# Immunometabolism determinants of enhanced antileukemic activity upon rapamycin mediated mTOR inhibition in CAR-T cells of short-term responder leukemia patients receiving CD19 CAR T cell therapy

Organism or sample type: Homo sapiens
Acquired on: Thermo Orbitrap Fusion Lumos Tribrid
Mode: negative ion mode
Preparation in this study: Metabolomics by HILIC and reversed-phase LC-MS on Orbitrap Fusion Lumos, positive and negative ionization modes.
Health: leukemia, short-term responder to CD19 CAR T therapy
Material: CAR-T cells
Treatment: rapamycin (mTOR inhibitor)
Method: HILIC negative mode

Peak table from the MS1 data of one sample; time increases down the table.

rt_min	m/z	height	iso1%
1.06	724.339	1.2e5	-
1.06	683.312	8.6e4	-
1.06	79.957	7.4e4	-
1.06	301.006	6.3e4	-
1.07	501.416	5.1e5	-
1.07	447.135	3.8e5	26
1.07	653.170	2.6e5	-
1.07	267.091	1.7e5	-
1.07	704.620	1.5e5	-
1.07	393.172	1.3e5	-
1.07	389.077	1.3e5	-
1.07	182.955	9.0e4	-
1.07	707.394	7.9e4	-
1.07	278.987	6.5e4	-
1.08	301.166	4.0e5	-
1.08	211.134	3.1e5	-
1.08	323.169	2.5e5	-
1.08	275.165	2.3e5	-
1.08	295.155	2.1e5	-
1.08	227.022	1.8e5	-
1.08	272.120	1.8e5	-
1.08	579.511	1.6e5	-
1.08	487.401	1.5e5	-
1.08	337.185	1.3e5	-
1.08	253.075	1.2e5	-
1.08	254.961	1.2e5	-
1.08	374.246	1.1e5	-
1.08	214.145	6.9e4	-
1.09	543.296	5.1e5	39
1.09	388.156	4.9e5	30
1.09	283.110	4.1e5	-
1.09	115.040	3.9e5	-
1.09	411.239	3.8e5	25
1.09	165.019	3.0e5	-
1.09	359.048	2.7e5	-
1.09	287.143	2.5e5	41
1.09	247.044	2.2e5	-
1.09	288.009	2.0e5	-
1.09	171.078	1.9e5	-
1.09	283.137	1.8e5	-
1.09	299.081	1.7e5	-
1.09	91.030	1.6e5	-
1.09	381.374	1.6e5	-
1.09	280.135	1.3e5	-
1.09	431.033	1.3e5	-
1.09	231.176	1.2e5	-
1.09	242.498	1.0e5	-
1.09	141.014	8.7e4	-
1.09	186.114	8.3e4	-
1.09	534.488	8.0e4	-
1.09	285.134	7.0e4	-
1.10	126.905	4.7e5	-
1.10	325.079	4.0e5	-
1.10	353.343	3.6e5	-
1.10	363.327	2.9e5	-
1.10	431.338	2.3e5	-
1.10	236.096	2.2e5	-
1.10	98.025	1.9e5	-
1.10	112.015	1.9e5	-
1.10	405.269	1.7e5	-
1.10	337.166	1.6e5	-
1.10	478.302	1.5e5	-
1.10	269.122	1.3e5	-
1.10	420.296	1.3e5	-
1.10	391.359	1.2e5	-
1.10	387.327	1.1e5	-
1.10	137.024	1.1e5	-
1.10	242.104	7.6e4	-
1.10	114.921	6.8e4	-
1.11	104.330	4.3e5	-
1.11	319.231	3.9e5	-
1.11	415.307	3.2e5	-
1.11	194.082	2.9e5	-
1.11	104.333	2.9e5	-
1.11	359.296	2.8e5	-
1.11	335.296	2.2e5	-
1.11	477.289	1.8e5	-
1.11	325.311	1.7e5	-
1.11	225.150	1.6e5	-
1.11	171.066	1.5e5	-
1.11	361.311	1.4e5	-
1.11	323.296	1.4e5	-
1.11	357.280	1.3e5	-
1.11	199.098	1.3e5	-
1.11	104.581	1.3e5	-
1.11	323.150	1.2e5	-
1.11	325.148	1.2e5	-
1.11	131.035	1.0e5	-
1.11	143.108	9.5e4	-
1.11	112.004	6.7e4	-
1.12	289.999	6.3e5	-
1.12	295.264	5.9e5	27
1.12	305.216	5.8e5	23
1.12	333.280	5.1e5	23
1.12	297.280	4.0e5	-
1.12	227.129	3.0e5	-
1.12	70.816	2.5e5	-
1.12	159.066	2.2e5	-
1.12	428.338	2.2e5	-
1.12	70.817	1.9e5	-
